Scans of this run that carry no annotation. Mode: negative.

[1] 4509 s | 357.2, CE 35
minor (up to 25%): 201.1 271.3 297.4 299.3 311.1 313.2 321.3 323.1 341.3
major (over 25%): 339.3

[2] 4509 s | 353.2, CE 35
minor (up to 25%): 214.9 225.3 243.4 257.3 259.3 265.3 293.4 309.3 317.1 336.1
major (over 25%): 335.2 337.4

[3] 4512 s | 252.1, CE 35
minor (up to 25%): 82.0 105.0 146.1 153.2 155.2 169.1 179.1 192.4 194.3 195.5 196.1 205.9 208.3 209.2 210.1 222.4 223.3 225.4 234.3 235.3
major (over 25%): 207.2 224.1 252.0

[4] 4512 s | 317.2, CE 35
major (over 25%): 299.2

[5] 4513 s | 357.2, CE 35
minor (up to 25%): 297.2 323.3 340.8 341.4
major (over 25%): 339.3

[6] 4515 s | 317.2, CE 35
major (over 25%): 299.3

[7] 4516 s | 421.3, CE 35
minor (up to 25%): 110.2 198.9 213.2 235.0 239.5 243.1 263.4 269.2 284.4 311.3 335.4 339.4 342.5 343.5 349.5 353.2 354.1 357.7 359.2 365.2 376.3 378.4 379.1 381.2 383.5 393.2 401.2 404.0
major (over 25%): 325.2 357.1 375.1 377.2 403.2

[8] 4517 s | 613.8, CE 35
minor (up to 25%): 271.2 317.8 325.1 328.8 355.4 358.4 400.0 402.3 459.8 474.7 514.4 517.4 523.3 525.4 539.4 546.5 551.6 560.2 570.6 590.5 613.7
major (over 25%): 233.8 467.2 477.2 544.9 555.5 567.3 568.2 578.4 595.6 596.7

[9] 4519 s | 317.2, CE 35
major (over 25%): 299.2

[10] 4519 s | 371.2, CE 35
minor (up to 25%): 327.3 335.4 339.5 355.1
major (over 25%): 353.3

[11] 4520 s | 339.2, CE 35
minor (up to 25%): 169.9 184.1 225.0 322.0 323.3
major (over 25%): 183.1 321.3

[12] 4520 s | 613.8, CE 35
minor (up to 25%): 228.6 283.3 315.1 331.0 349.2 364.4 427.5 466.3 487.7 517.2 548.1 563.7
major (over 25%): 469.0 470.3 545.4 549.2 567.2 568.0 570.1 577.8 595.4 596.5

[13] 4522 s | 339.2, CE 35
minor (up to 25%): 155.9 171.0 184.0 275.2 291.3 295.4 303.2 323.2 339.1
major (over 25%): 183.0 321.3

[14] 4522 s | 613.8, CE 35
minor (up to 25%): 246.1 295.1 299.0 351.6 355.5 367.4 489.6 568.6 596.1 605.9
major (over 25%): 339.4 422.5 430.5 480.5 516.2 517.4 542.3 567.2 567.9 572.1 578.6 581.1 582.4 595.3

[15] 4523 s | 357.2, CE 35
minor (up to 25%): 315.1 325.4 339.4 343.3
major (over 25%): 341.3

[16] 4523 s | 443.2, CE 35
minor (up to 25%): 169.0 203.1 225.5 253.2 257.1 263.2 271.2 295.4 305.3 315.3 321.3 334.4 335.3 337.3 345.0 355.0 370.2 372.5 375.3 383.1 389.5 396.6 399.9 400.8 406.2 407.1 414.7 422.9 433.3
major (over 25%): 294.6 353.4 387.4 397.2 399.0 408.4 425.3

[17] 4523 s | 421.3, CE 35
minor (up to 25%): 152.5 184.0 215.5 243.0 267.1 291.4 339.2 377.8 384.8 389.3 405.4 409.2
major (over 25%): 325.4 341.2 357.4 375.0 377.0 403.2 403.9 421.1

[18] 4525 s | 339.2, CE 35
minor (up to 25%): 168.9 184.0 295.2 303.4 311.3 322.0 323.4
major (over 25%): 182.9 321.3

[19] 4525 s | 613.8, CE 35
minor (up to 25%): 234.9 252.8 269.0 271.6 351.2 361.3 362.3 364.1 390.2 405.7 407.5 426.2 451.0 481.4 491.3 538.8 542.1 545.1 549.7 552.3 554.2 563.4 568.0 570.1 574.9 577.4 579.3 582.9 594.4 596.7
major (over 25%): 471.7 567.1 595.6

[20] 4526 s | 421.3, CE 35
minor (up to 25%): 143.1 171.0 183.2 240.5 248.8 251.3 267.4 302.0 329.0 333.3 339.2 341.5 353.3 356.2 358.5 359.5 361.4 363.4 369.3 381.2 384.2 404.0 404.9 406.1 407.3
major (over 25%): 325.4 357.3 375.2 377.0 385.4 403.3

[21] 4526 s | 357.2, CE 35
minor (up to 25%): 343.2
major (over 25%): 341.3

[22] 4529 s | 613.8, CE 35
minor (up to 25%): 300.0 301.2 323.2 325.1 334.4 339.4 353.1 373.3 414.9 453.5 477.3 517.3 522.0 529.2 531.0 550.2 558.3 579.0 583.4 584.1
major (over 25%): 397.0 413.6 512.5 515.0 536.4 539.2 549.1 567.0 567.9 577.5 595.0 596.1

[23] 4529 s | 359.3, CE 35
minor (up to 25%): 313.2 343.4
major (over 25%): 341.3

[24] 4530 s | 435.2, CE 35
minor (up to 25%): 218.9 241.2 259.5 263.1 279.4 288.1 305.0 321.1 331.2 336.2 338.0 338.7 347.4 350.3 351.1 355.4 373.3 376.5 393.4 397.2 398.3 400.2 405.3 418.2 419.5 420.4 426.9
major (over 25%): 367.0 389.1 391.1 399.3 417.3

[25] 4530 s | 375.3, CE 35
minor (up to 25%): 239.3 244.4 253.2 281.4 313.2 315.4 321.3 331.0 333.2 339.2 344.9 355.2 359.4
major (over 25%): 357.2

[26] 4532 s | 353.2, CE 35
minor (up to 25%): 182.9 195.1 259.3 307.3 309.1 317.2 336.4 337.3
major (over 25%): 335.3

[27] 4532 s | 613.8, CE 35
minor (up to 25%): 241.3 247.4 325.3 356.1 373.0 423.1 463.0 470.2 476.4 489.3 495.4 503.9 505.3 572.7 575.2 593.4 597.9
major (over 25%): 209.0 412.8 471.6 474.1 502.1 539.3 545.1 567.1 567.7 569.1 569.9 577.2 578.3 595.1 595.8 596.5 597.1

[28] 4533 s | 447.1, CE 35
minor (up to 25%): 158.9 164.0 179.2 191.1 285.3 294.1 307.2 348.4 367.2 378.7 385.3 400.2 404.4 405.0 405.9 409.3 410.4 418.4 430.0 431.1 432.2 437.3
major (over 25%): 149.0 347.3 383.6 389.3 401.3 403.5 411.3 417.3 429.1

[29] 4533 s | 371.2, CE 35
minor (up to 25%): 171.0 203.0 241.0 271.2 279.4 311.6 327.4 329.0 337.3 341.1 357.1
major (over 25%): 355.3

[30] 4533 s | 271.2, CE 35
minor (up to 25%): 112.7 115.0 127.0 128.9 152.5 155.1 171.0 197.1 204.8 207.4 228.0 229.1 235.2 251.2 254.1
major (over 25%): 209.3 225.3 227.2 253.2 255.3

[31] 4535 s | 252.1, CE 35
minor (up to 25%): 149.2 174.2 183.1 184.1 195.2 196.1 197.2 210.1 222.4 224.2 225.1 231.0 233.4 236.2 237.2
major (over 25%): 207.3 208.1 209.3 252.1

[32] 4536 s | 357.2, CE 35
minor (up to 25%): 215.1 257.1 299.3 313.0 323.3 341.4
major (over 25%): 339.3

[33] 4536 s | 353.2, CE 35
minor (up to 25%): 211.2 259.2 309.1 311.3 336.0 337.3
major (over 25%): 335.2

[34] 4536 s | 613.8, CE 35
minor (up to 25%): 263.9 301.2 325.4 327.1 367.1 409.5 439.4 498.9 513.1 515.5 521.2 529.3 530.9 534.3 542.6 544.3 568.4 569.1 569.9 578.2 579.5 596.2
major (over 25%): 497.0 517.2 523.9 538.3 567.7 595.2

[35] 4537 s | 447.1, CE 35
minor (up to 25%): 178.9 205.1 262.0 297.2 333.2 367.4 375.3 376.1 385.5 387.6 393.4 402.2 403.6 405.5 413.2 418.4 427.3 428.2 431.3 432.2
major (over 25%): 149.0 159.0 225.1 241.0 347.2 348.0 389.4 399.0 400.5 402.9 411.3 417.3 419.2 429.4 437.5 447.5

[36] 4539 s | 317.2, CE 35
major (over 25%): 299.2

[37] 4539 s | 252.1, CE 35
minor (up to 25%): 97.0 99.1 151.0 174.2 193.0 195.2 203.8 208.0 210.1 225.2 233.2 233.9 236.1
major (over 25%): 207.1 209.2 223.0 252.1

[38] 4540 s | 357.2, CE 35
major (over 25%): 244.9 301.5 311.2 315.2 321.6 339.3

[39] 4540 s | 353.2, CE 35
minor (up to 25%): 183.0 243.2 257.2 259.3 309.2 311.4 318.0 333.4 336.2
major (over 25%): 335.2 337.4

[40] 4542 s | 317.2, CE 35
major (over 25%): 299.3

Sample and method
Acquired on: LTQ-FT (Thermo Fisher Scientific)
This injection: blank injection
Dataset: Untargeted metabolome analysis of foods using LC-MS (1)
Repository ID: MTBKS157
